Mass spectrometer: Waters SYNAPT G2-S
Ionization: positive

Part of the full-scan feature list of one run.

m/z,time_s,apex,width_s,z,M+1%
577.343,586,4.1e2,10,-,-
379.194,586,4.1e2,37,-,-
665.486,586,4.0e2,7,-,-
876.659,587,2.3e3,3,1,68
511.393,587,7.6e2,4,-,-
1020.777,587,7.5e2,5,-,-
733.540,587,7.3e2,20,-,-
772.584,587,7.0e2,11,-,-
703.490,587,5.1e2,20,-,-
710.503,587,4.6e2,17,-,-
733.508,587,4.4e2,14,-,-
790.641,587,3.8e2,19,-,-
832.634,588,3.0e3,3,-,-
519.404,588,1.3e3,5,2,56
684.522,588,7.9e2,10,1,49
729.559,588,6.7e2,13,1,48
732.596,588,6.6e2,16,-,-
510.891,588,6.5e2,7,-,-
577.434,588,4.6e2,11,-,-
817.662,588,4.5e2,13,-,-
770.550,588,4.2e2,11,-,-
788.609,589,3.1e3,5,1,27
728.553,589,7.5e2,9,-,-
782.600,589,6.8e2,23,-,-
217.105,589,4.8e2,6,-,-
284.295,589,4.0e2,8,-,-
745.533,589,4.0e2,10,-,-
744.582,590,3.0e3,3,1,44
640.502,590,8.1e2,9,-,-
748.547,590,4.1e2,17,-,-
572.414,590,3.8e2,5,-,-
701.559,591,1.2e3,3,-,-
593.346,591,8.8e2,7,-,-
640.496,591,6.6e2,6,-,-
823.313,591,4.3e2,16,-,-
839.640,591,3.9e2,11,-,-
368.423,592,5.4e2,10,-,-
628.495,592,4.1e2,9,-,-
612.504,593,2.7e3,3,-,-
733.529,593,5.6e2,6,-,-
828.649,593,4.3e2,26,-,-
642.511,593,4.0e2,9,-,-
701.529,593,3.9e2,24,-,-
568.477,594,2.8e3,3,1,37
406.328,594,8.5e2,3,-,-
131.064,594,7.6e2,109,-,-
439.195,594,4.9e2,64,-,-
523.340,594,3.8e2,9,-,-
512.374,595,6.7e2,6,-,-
706.504,595,4.6e2,14,-,-
554.464,595,4.1e2,11,-,-
419.373,596,2.8e3,5,-,-
353.303,596,1.4e3,5,-,-
598.492,596,7.5e2,7,-,-
776.625,597,7.5e2,9,-,-
533.380,597,4.7e2,9,-,-
551.501,597,4.5e2,25,-,-
423.221,597,4.2e2,12,-,-
149.024,599,3.8e3,5,-,-
495.306,599,8.8e2,10,-,-
782.728,599,5.7e2,15,-,-
607.360,599,4.5e2,21,-,-
548.427,600,2.3e3,6,2,50
539.914,600,7.5e2,6,2,69
870.648,600,4.8e2,50,-,-
702.536,601,5.1e2,13,-,-
742.568,601,4.1e2,5,-,-
279.093,602,2.3e3,250,-,-
705.505,602,1.1e3,7,-,-
516.425,602,9.8e2,11,-,-
538.357,602,8.9e2,8,-,-
747.556,602,8.5e2,31,-,-
829.672,602,7.7e2,24,-,-
395.207,602,6.6e2,15,-,-
841.668,602,6.5e2,16,-,-
522.384,602,6.1e2,10,-,-
891.674,602,5.8e2,10,-,-
794.602,602,5.7e2,14,-,-
795.611,602,5.2e2,39,-,-
839.281,602,4.8e2,6,-,-
732.580,602,4.8e2,11,-,-
917.696,602,4.3e2,31,-,-
839.651,602,4.2e2,16,-,-
731.578,602,4.1e2,26,-,-
839.706,602,3.9e2,10,-,-
749.542,602,3.8e2,18,-,-
735.518,602,3.8e2,7,-,-
803.651,603,9.5e2,16,-,-
815.652,603,8.1e2,29,-,-
698.537,603,6.8e2,4,-,-
863.637,603,5.5e2,20,-,-
801.634,603,5.3e2,14,-,-
703.491,603,5.2e2,13,-,-
761.570,603,5.0e2,4,-,-
817.656,603,4.8e2,8,-,-
638.476,603,4.7e2,14,-,-
813.638,603,4.7e2,18,-,-
733.573,603,4.5e2,10,-,-
919.716,603,4.3e2,18,-,-
813.694,603,4.1e2,49,-,-
